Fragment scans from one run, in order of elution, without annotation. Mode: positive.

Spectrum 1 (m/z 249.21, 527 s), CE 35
101.07(3)
114.75(18)
116.85(7)
153.52(2)
172.99(100)
174.90(6)
193.21(2)
207.58(3)
210.29(9)
220.62(2)
221.44(2)
223.68(3)
230.94(9)
236.65(3)
240.59(5)
242.95(16)
243.70(22)
248.87(2)

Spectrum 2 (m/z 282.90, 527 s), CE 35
182.96(9)
200.01(19)
201.22(3)
237.10(5)
241.52(3)
247.37(5)
256.40(4)
260.82(100)
262.84(24)
263.97(4)
265.37(19)
267.28(27)
269.73(50)
270.48(4)
271.95(3)
273.45(6)
274.34(60)
276.47(6)

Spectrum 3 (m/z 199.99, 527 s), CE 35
97.04(2)
110.92(2)
122.04(4)
129.13(4)
142.09(1)
147.14(1)
154.19(1)
156.07(2)
158.86(100)
176.77(6)
181.93(3)
183.18(4)
186.51(4)
188.98(4)
191.13(33)
194.18(23)

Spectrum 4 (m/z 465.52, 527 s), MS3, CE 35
226.16(2)
301.17(1)
319.22(2)
354.21(2)
370.89(3)
390.54(3)
399.69(4)
400.34(1)
404.47(4)
408.42(12)
413.38(4)
416.95(5)
434.77(1)
439.64(1)
447.83(8)
448.53(2)
456.87(100)
457.55(16)

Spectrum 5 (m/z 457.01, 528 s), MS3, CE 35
281.52(13)
328.17(11)
331.40(6)
369.74(6)
371.10(18)
374.77(11)
383.50(6)
390.83(11)
399.56(13)
405.79(8)
408.37(25)
413.31(9)
421.86(9)
434.50(100)
439.50(38)
447.77(96)
448.61(91)
449.44(10)

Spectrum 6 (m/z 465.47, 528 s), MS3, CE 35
226.11(3)
306.36(1)
361.91(1)
370.75(2)
371.38(2)
390.85(1)
399.56(3)
408.44(10)
409.28(2)
413.32(1)
417.07(4)
434.28(2)
439.26(3)
447.94(9)
448.88(1)
456.97(100)
457.89(2)

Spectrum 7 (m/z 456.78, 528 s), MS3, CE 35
232.65(4)
353.36(6)
370.77(9)
375.33(6)
399.40(18)
400.00(5)
408.45(12)
413.20(4)
417.33(5)
419.42(5)
421.08(3)
425.03(9)
425.75(4)
434.20(24)
434.86(9)
439.09(21)
439.85(8)
448.05(100)

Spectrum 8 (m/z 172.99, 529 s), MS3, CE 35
59.14(28)
87.71(6)
114.82(80)
116.76(100)

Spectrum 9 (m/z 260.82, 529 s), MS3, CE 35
183.95(12)
186.90(7)
199.97(26)
203.91(11)
245.26(5)
252.52(100)

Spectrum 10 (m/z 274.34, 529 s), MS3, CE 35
200.22(7)
222.63(13)
262.98(29)
265.21(100)

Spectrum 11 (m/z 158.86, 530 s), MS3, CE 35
96.79(100)
112.94(6)
114.96(22)
141.08(1)

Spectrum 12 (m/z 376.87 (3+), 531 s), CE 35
166.07(1)
182.99(5)
200.06(6)
347.67(2)
359.74(6)
365.39(20)
434.17(1)
456.95(41)
465.50(100)
466.48(4)
499.05(4)
508.10(7)
529.52(1)
556.40(1)
557.08(1)

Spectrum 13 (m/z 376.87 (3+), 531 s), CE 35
183.08(6)
200.07(8)
200.99(1)
347.59(2)
359.63(4)
365.53(19)
448.21(3)
456.88(31)
457.52(12)
465.54(100)
466.41(9)
498.78(3)
499.44(2)
507.82(3)
508.49(2)
556.56(2)

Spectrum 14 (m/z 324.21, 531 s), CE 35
212.20(5)
268.14(100)

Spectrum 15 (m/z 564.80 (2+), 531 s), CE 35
408.42(4)
457.03(7)
461.80(5)
465.53(100)
470.44(10)
495.76(4)
498.95(4)
507.93(5)
508.55(3)
538.79(5)
547.48(9)
556.34(47)
557.10(7)
704.50(4)
912.64(13)
913.61(9)
929.64(36)
930.65(13)

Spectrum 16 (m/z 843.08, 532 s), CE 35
379.47(9)
524.56(31)
807.58(68)
815.54(84)
826.79(67)
828.57(100)

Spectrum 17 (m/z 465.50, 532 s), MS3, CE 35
226.17(3)
370.88(2)
399.48(5)
400.38(2)
405.21(1)
408.53(17)
413.29(4)
416.90(4)
434.23(3)
439.03(4)
447.86(12)
456.95(100)
457.94(3)

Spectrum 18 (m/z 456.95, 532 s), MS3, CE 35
129.12(6)
207.18(4)
240.39(6)
334.79(10)
355.37(11)
371.25(71)
383.22(7)
390.90(8)
399.55(51)
408.46(11)
421.28(11)
423.23(13)
425.26(10)
430.18(12)
434.44(29)
438.92(8)
448.07(100)
449.42(4)

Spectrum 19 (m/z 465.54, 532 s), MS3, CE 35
190.17(1)
226.17(6)
243.27(1)
283.80(2)
350.85(2)
352.70(3)
354.55(2)
370.82(4)
371.45(2)
399.58(17)
408.28(11)
417.52(5)
442.83(3)
443.45(1)
447.78(8)
448.61(6)
456.90(100)
457.92(5)

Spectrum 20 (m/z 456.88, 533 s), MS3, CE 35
226.23(5)
361.95(7)
370.93(36)
383.25(5)
390.68(10)
392.31(5)
396.75(6)
399.80(11)
408.50(15)
413.02(11)
416.05(6)
419.98(6)
421.24(5)
434.27(16)
438.77(9)
439.45(5)
448.05(100)
448.83(9)

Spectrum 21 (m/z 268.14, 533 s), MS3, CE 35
212.07(100)
252.10(7)

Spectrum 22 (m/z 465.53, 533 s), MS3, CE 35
225.97(4)
239.60(5)
344.35(5)
382.28(6)
387.55(3)
408.39(7)
416.93(7)
434.79(4)
448.15(18)
449.29(6)
456.81(100)
457.65(14)

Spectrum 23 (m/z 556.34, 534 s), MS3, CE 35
283.82(2)
397.12(19)
430.23(2)
456.74(100)
457.43(35)
512.06(11)
533.81(6)
536.13(2)
538.86(4)
539.55(12)
547.43(31)

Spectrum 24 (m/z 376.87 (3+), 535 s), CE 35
165.97(2)
183.07(6)
199.98(7)
359.85(5)
365.52(17)
366.87(1)
456.97(34)
457.95(2)
465.53(100)
466.58(1)
470.66(1)
498.91(3)
499.52(3)
508.11(4)
521.34(1)
548.00(1)
556.45(2)

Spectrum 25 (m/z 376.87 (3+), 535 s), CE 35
165.91(1)
182.99(4)
200.14(7)
347.67(3)
359.63(4)
365.43(25)
366.08(5)
399.47(1)
447.90(1)
456.86(28)
457.61(11)
465.52(100)
466.42(8)
470.38(1)
499.13(4)
507.88(3)
529.50(1)
556.85(2)

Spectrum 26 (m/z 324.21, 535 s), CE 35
212.14(2)
268.15(100)
315.22(3)

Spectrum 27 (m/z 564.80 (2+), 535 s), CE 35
183.03(5)
199.95(3)
456.77(18)
457.45(9)
465.49(100)
498.83(5)
520.81(10)
547.38(11)
556.42(60)
557.08(12)
687.35(4)
704.63(10)
740.64(4)
813.59(3)
912.57(22)
913.73(8)
929.57(43)
930.64(9)

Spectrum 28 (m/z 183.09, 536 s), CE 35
109.90(2)
110.90(2)
128.94(12)
141.94(60)
144.55(2)
146.88(52)
159.84(1)
164.91(100)
176.98(7)

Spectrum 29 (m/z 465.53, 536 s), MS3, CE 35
226.06(4)
239.12(1)
352.55(2)
354.28(2)
370.86(2)
390.86(1)
399.43(5)
408.27(15)
408.93(5)
413.73(1)
416.75(4)
417.50(2)
434.16(2)
435.07(2)
448.13(8)
456.97(100)
458.02(1)

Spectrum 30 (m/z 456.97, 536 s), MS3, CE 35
225.98(2)
257.33(3)
305.03(2)
334.82(3)
362.36(4)
370.65(3)
371.39(9)
374.41(2)
383.78(9)
399.46(16)
404.95(4)
408.46(23)
413.43(7)
425.78(2)
434.60(25)
439.04(4)
447.96(100)
448.93(9)

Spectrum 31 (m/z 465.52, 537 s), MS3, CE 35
226.28(4)
361.78(1)
365.31(1)
370.99(4)
387.85(1)
399.53(9)
408.59(6)
409.37(2)
413.61(3)
417.19(3)
431.04(2)
434.61(5)
448.21(12)
448.98(1)
456.98(100)
457.85(2)

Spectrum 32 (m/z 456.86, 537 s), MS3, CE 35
297.40(5)
323.31(7)
328.57(6)
362.01(5)
390.98(6)
399.48(8)
406.64(5)
407.83(5)
408.43(7)
425.57(5)
428.73(5)
434.57(8)
435.35(7)
439.18(5)
439.88(5)
443.19(8)
448.01(100)
448.96(15)

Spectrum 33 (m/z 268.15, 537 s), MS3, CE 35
212.14(100)
252.26(6)

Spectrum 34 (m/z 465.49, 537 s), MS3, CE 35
133.31(2)
172.18(1)
190.95(2)
258.34(4)
354.45(4)
371.42(7)
399.32(12)
408.27(14)
416.96(3)
434.49(3)
447.98(2)
456.83(100)
457.49(52)
462.89(5)

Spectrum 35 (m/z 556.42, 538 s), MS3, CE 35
184.24(13)
200.14(2)
226.35(7)
240.25(2)
456.85(100)
457.62(11)
535.56(8)
538.66(9)
539.66(4)
547.80(30)

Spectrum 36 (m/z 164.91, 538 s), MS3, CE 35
68.99(4)
73.15(3)
82.90(2)
86.67(1)
87.29(2)
96.63(1)
120.95(1)
128.88(23)
136.95(1)
146.97(100)

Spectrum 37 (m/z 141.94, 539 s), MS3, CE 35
90.26(6)
97.89(100)
113.95(21)

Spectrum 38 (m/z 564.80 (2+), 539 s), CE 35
183.01(3)
200.12(8)
399.74(9)
447.84(4)
456.79(17)
465.46(100)
471.09(4)
499.01(3)
508.00(5)
520.33(5)
547.70(10)
556.46(71)
705.39(7)
740.62(3)
912.40(8)
913.54(11)
929.71(33)
930.64(12)

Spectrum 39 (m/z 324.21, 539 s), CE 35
212.07(4)
268.21(100)
315.44(3)

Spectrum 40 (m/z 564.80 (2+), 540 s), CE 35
447.89(7)
456.94(17)
465.33(100)
466.09(47)
466.69(7)
499.02(16)
507.55(11)
522.01(6)
547.59(12)
556.40(57)
557.03(40)
591.48(6)
740.74(5)
815.65(8)
912.52(7)
929.57(32)
930.67(10)
931.70(5)

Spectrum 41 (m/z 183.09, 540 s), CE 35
110.57(2)
128.95(12)
141.88(70)
146.31(4)
146.98(46)
159.72(2)
164.98(100)
174.14(1)
176.99(11)

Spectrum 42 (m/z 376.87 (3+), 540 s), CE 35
166.03(1)
183.02(5)
200.07(8)
339.22(1)
347.43(3)
359.91(4)
365.53(30)
371.42(4)
447.87(1)
456.98(38)
458.00(4)
465.53(100)
466.51(12)
499.05(4)
507.91(4)
508.73(2)
520.67(1)
556.64(2)

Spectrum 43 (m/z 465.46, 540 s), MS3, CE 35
226.30(5)
297.74(3)
306.53(2)
319.35(4)
325.98(3)
337.19(1)
354.46(2)
371.90(2)
374.37(6)
390.45(4)
399.70(11)
408.56(20)
413.31(10)
434.31(2)
447.91(10)
456.79(100)
457.46(39)
458.46(1)

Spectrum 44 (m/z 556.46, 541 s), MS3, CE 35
200.08(3)
222.65(5)
340.74(6)
448.29(19)
457.11(100)
470.57(10)
490.45(20)
492.03(6)
511.75(9)
534.00(33)
538.86(13)
541.40(13)
547.47(49)

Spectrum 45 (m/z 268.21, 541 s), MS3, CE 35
212.02(100)
252.18(4)

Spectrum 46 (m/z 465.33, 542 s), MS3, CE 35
226.36(5)
297.95(2)
319.34(2)
352.85(3)
355.43(2)
370.82(8)
390.33(2)
399.79(9)
408.30(29)
408.97(6)
413.42(5)
434.31(2)
435.00(3)
448.09(23)
456.77(100)
457.44(32)

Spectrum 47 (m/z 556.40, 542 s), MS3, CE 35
166.07(17)
183.25(3)
199.96(7)
226.35(7)
229.37(2)
297.14(3)
416.37(8)
448.46(4)
457.10(100)
498.85(15)
508.12(7)
512.58(13)
514.52(16)
533.89(19)
534.49(9)
539.05(60)
547.66(27)

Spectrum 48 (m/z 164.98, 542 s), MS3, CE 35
68.98(4)
118.87(2)
128.95(24)
136.48(2)
146.87(100)

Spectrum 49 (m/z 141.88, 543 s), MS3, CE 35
97.86(100)
114.02(4)

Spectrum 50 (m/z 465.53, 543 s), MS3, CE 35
190.22(2)
226.11(4)
301.26(1)
352.63(2)
354.36(3)
399.44(3)
400.11(1)
408.21(17)
408.93(3)
410.47(1)
413.63(2)
417.06(5)
434.38(2)
439.06(2)
447.95(10)
448.83(2)
456.96(100)
457.98(3)

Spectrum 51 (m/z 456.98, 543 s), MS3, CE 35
225.94(7)
310.26(4)
370.95(15)
375.11(6)
392.21(4)
399.61(13)
404.37(6)
408.56(14)
409.50(4)
413.45(5)
425.54(6)
428.38(4)
430.30(5)
434.50(38)
438.71(7)
439.57(12)
448.06(100)
448.95(20)

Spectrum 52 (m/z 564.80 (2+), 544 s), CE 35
200.09(8)
456.96(15)
457.77(5)
465.52(100)
466.40(5)
470.55(6)
481.60(3)
498.99(6)
539.01(7)
547.55(11)
548.35(3)
556.34(67)
557.04(33)
704.50(5)
912.55(9)
913.56(7)
929.63(41)
930.62(18)

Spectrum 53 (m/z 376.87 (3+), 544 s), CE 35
165.90(2)
183.08(4)
200.05(7)
347.77(2)
359.69(4)
365.47(21)
366.26(2)
371.25(3)
448.18(1)
456.85(24)
457.52(12)
465.57(100)
466.55(11)
499.04(3)
503.62(1)
508.04(6)
520.85(2)
535.01(1)

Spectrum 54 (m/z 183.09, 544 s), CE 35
110.03(2)
128.96(9)
141.84(73)
146.83(49)
155.22(1)
159.74(6)
164.92(100)
173.75(2)
177.03(12)

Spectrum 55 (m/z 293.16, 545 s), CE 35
129.19(11)
136.74(7)
235.45(14)
237.09(31)
237.71(17)
251.78(13)
257.25(100)
272.84(8)
274.54(15)
275.21(99)
278.70(9)
280.77(24)
281.83(16)
283.80(52)
284.61(43)
286.04(39)
286.88(83)
287.56(13)

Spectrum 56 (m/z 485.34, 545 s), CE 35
151.97(8)
229.36(25)
280.17(11)
298.33(32)
339.38(58)
357.32(100)
368.74(7)
380.31(7)
386.45(44)
391.57(13)
398.72(4)
403.49(25)
413.14(15)
426.27(13)
427.87(4)
458.35(6)
467.48(19)
476.71(4)

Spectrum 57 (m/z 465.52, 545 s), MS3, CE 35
217.40(1)
226.27(2)
282.95(1)
306.87(2)
336.01(2)
355.47(3)
370.79(4)
390.12(2)
395.02(1)
399.50(4)
408.63(15)
409.28(4)
412.35(2)
416.93(7)
434.76(4)
448.02(6)
456.79(100)
457.46(28)

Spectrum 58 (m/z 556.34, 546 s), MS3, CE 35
166.16(4)
200.10(11)
382.84(6)
421.21(4)
448.32(11)
456.81(100)
457.41(21)
489.97(6)
512.20(2)
519.53(4)
521.05(3)
526.59(7)
534.67(3)
536.58(3)
538.92(14)
547.63(33)
548.34(10)
549.92(2)

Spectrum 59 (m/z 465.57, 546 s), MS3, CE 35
226.18(3)
353.06(1)
354.30(1)
399.48(6)
408.52(19)
409.39(3)
413.71(2)
416.99(5)
430.35(1)
434.40(4)
439.99(1)
448.10(5)
448.99(2)
456.93(100)
457.93(10)

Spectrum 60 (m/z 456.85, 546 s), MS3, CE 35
306.34(9)
354.20(7)
362.25(7)
371.04(13)
384.04(9)
390.63(14)
392.37(12)
392.98(12)
399.31(21)
409.19(12)
420.89(10)
426.35(12)
434.57(67)
435.51(7)
439.08(20)
439.88(10)
448.04(100)
448.93(23)

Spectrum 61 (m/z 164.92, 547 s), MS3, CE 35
110.70(2)
129.00(16)
146.89(100)

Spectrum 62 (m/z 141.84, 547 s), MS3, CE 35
97.90(100)
113.88(10)

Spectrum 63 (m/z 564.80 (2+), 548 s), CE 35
199.98(4)
456.78(25)
457.56(11)
465.37(81)
466.02(26)
470.50(8)
499.04(5)
508.58(7)
547.71(18)
556.57(100)
557.48(11)
704.56(6)
797.60(4)
912.67(16)
913.60(5)
929.57(26)
930.60(15)
931.60(4)

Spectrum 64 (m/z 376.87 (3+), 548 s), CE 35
166.05(2)
183.05(4)
200.00(9)
359.84(4)
365.50(22)
371.30(2)
448.17(2)
456.95(38)
457.89(3)
465.57(100)
466.52(9)
498.99(4)
508.08(4)
520.86(1)

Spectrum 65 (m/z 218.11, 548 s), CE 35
182.49(1)
194.60(25)
200.54(3)
209.54(100)

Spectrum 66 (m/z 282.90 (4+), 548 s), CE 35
200.08(5)
260.95(32)
262.67(7)
265.32(9)
267.25(5)
269.89(19)
274.31(14)
304.97(18)
310.68(15)
339.15(21)
341.66(4)
347.50(6)
348.15(5)
359.83(5)
365.40(6)
371.46(100)
399.40(5)
457.05(49)

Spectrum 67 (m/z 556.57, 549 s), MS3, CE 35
166.16(4)
182.97(3)
200.08(24)
201.35(3)
337.10(5)
386.15(5)
448.47(11)
457.01(100)
461.71(23)
470.22(4)
471.09(4)
497.44(3)
512.18(22)
530.31(5)
533.81(18)
538.97(6)
547.67(92)
548.38(2)

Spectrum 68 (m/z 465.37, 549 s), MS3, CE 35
133.03(2)
226.21(4)
298.27(2)
365.32(2)
370.88(8)
373.28(4)
399.41(12)
406.92(2)
408.40(2)
409.27(12)
417.05(16)
417.96(6)
420.93(5)
434.47(6)
448.34(8)
452.58(2)
456.81(100)
457.43(57)

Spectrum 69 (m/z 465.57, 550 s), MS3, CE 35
226.03(2)
227.10(1)
301.06(1)
354.29(1)
370.79(2)
371.42(2)
390.93(2)
399.76(3)
408.50(12)
413.37(3)
416.97(5)
430.67(1)
434.35(1)
447.90(7)
448.56(3)
456.99(100)
457.97(6)

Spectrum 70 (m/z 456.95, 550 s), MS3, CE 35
226.11(7)
227.27(3)
361.83(3)
363.90(5)
371.00(19)
375.42(4)
388.32(6)
399.62(16)
400.33(8)
407.93(10)
413.27(11)
420.43(5)
425.40(6)
434.12(10)
434.98(11)
438.94(16)
447.96(100)
449.02(14)

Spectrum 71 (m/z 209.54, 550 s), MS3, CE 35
109.94(10)
137.98(2)
156.03(6)
164.09(53)
180.01(13)
181.13(4)
185.70(1)
186.64(26)
188.71(3)
192.06(98)
193.05(7)
194.69(36)
195.58(1)
200.59(100)

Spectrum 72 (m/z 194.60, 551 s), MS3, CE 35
109.99(22)
151.04(2)
156.12(5)
163.40(5)
164.07(4)
171.59(100)
172.34(10)
179.04(24)
180.04(1)
180.65(1)
185.70(14)
186.38(1)

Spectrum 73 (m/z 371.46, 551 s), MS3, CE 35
165.85(10)
167.23(4)
183.02(35)
200.00(43)
226.33(7)
269.47(6)
329.28(6)
347.69(21)
354.01(34)
359.92(100)
361.33(9)
365.39(11)

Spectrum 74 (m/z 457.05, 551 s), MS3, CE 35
306.41(6)
307.03(9)
344.45(6)
370.99(10)
383.48(7)
390.51(6)
392.96(8)
397.20(9)
399.53(29)
408.34(17)
408.99(12)
417.68(4)
425.29(8)
434.36(55)
439.05(21)
439.82(8)
447.95(100)
448.87(6)

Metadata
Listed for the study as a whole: food metagenome, blank sample
MS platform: LTQ-FT (Thermo Fisher Scientific)
Sample: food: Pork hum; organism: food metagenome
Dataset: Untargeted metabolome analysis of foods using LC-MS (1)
